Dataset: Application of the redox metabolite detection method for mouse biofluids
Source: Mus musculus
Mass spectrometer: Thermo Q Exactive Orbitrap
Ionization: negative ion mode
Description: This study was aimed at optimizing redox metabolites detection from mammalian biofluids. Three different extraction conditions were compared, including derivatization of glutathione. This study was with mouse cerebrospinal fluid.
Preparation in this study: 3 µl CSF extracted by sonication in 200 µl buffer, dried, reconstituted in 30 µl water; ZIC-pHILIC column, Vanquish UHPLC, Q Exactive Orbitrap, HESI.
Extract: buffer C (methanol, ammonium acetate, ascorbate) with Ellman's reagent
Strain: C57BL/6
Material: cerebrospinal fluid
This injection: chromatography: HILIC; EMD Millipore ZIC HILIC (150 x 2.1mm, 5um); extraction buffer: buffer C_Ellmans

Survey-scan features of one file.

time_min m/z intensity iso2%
4.04 308.988 1.9e7 -
4.04 228.017 1.2e7 -
4.04 233.984 7.4e6 -
4.04 394.910 3.3e6 -
4.06 257.949 4.0e6 -
4.07 229.994 3.2e8 -
4.07 152.992 2.3e8 -
4.07 257.966 2.7e7 -
4.07 138.023 1.9e7 -
4.07 258.015 1.8e7 -
4.07 227.012 1.7e7 -
4.07 394.948 1.4e7 -
4.07 172.026 8.5e6 -
4.07 426.950 7.9e6 -
4.07 395.029 5.8e6 -
4.07 257.937 4.7e6 -
4.07 307.014 3.6e6 -
4.09 790.964 1.3e8 -
4.09 792.962 2.8e7 -
4.09 201.997 4.0e6 -
4.11 229.991 4.4e8 -
4.11 196.983 2.8e7 -
4.11 259.977 2.6e7 30
4.11 227.010 2.1e7 -
4.11 205.992 1.4e7 -
4.11 275.979 1.1e7 -
4.11 233.988 1.1e7 -
4.11 260.005 8.3e6 -
4.11 217.993 7.1e6 -
4.11 258.038 5.8e6 -
4.11 395.025 3.4e6 -
4.11 226.015 3.3e6 -
4.11 258.099 3.1e6 -
4.14 396.981 2.1e7 -
4.14 155.005 1.2e7 -
4.14 216.985 7.4e6 -
4.14 308.999 4.8e6 -
4.16 258.002 1.3e8 2
4.16 257.975 1.2e8 6
4.16 258.001 1.1e8 -
4.16 258.012 6.9e7 5
4.16 791.967 4.5e7 -
4.16 257.964 4.4e7 -
4.16 258.023 3.5e7 9
4.16 395.001 3.4e7 -
4.16 394.951 3.1e7 9
4.16 394.996 3.0e7 -
4.16 258.034 2.4e7 -
4.16 232.980 2.2e7 -
4.16 138.995 2.0e7 -
4.16 138.994 1.9e7 -
4.16 138.984 1.9e7 -
4.16 261.000 1.8e7 -
4.16 213.998 1.6e7 -
4.16 230.004 1.3e7 -
4.16 230.003 1.2e7 -
4.16 229.983 1.2e7 -
4.16 395.040 9.0e6 -
4.16 230.013 7.2e6 -
4.16 306.975 7.0e6 -
4.16 395.062 6.6e6 -
4.16 394.906 6.1e6 -
4.16 198.008 5.3e6 -
4.16 197.983 5.0e6 -
4.16 229.973 4.5e6 -
4.16 201.007 4.1e6 -
4.16 258.957 3.0e6 -
4.18 257.978 7.9e7 9
4.18 394.956 3.4e7 9
4.18 306.979 7.8e6 -
4.19 258.007 1.9e7 -
4.19 171.991 7.3e6 -
4.19 175.013 5.9e6 -
4.19 259.960 3.1e6 -
4.21 200.020 2.2e7 -
4.21 227.007 1.8e7 -
4.21 233.984 1.3e7 -
4.21 170.997 7.1e6 -
4.21 134.010 3.8e6 -
4.23 394.944 1.2e7 -
4.24 154.000 1.7e8 -
4.24 205.990 1.6e7 -
4.24 229.962 3.7e6 -
4.26 162.005 5.9e6 -
4.26 201.005 4.8e6 -
4.26 262.001 4.3e6 -
4.28 94.998 3.8e6 -
4.28 212.021 3.8e6 -
4.28 301.016 3.7e6 -
4.28 184.026 3.5e6 -
4.31 169.995 1.5e8 -
4.31 197.990 1.4e8 -
4.31 110.993 5.7e7 -
4.31 200.021 3.0e7 -
4.31 352.977 1.0e7 -
4.31 244.977 9.4e6 -
4.31 259.974 5.9e6 -
4.31 201.995 5.4e6 -
4.31 174.006 4.6e6 -
4.31 164.992 3.8e6 -
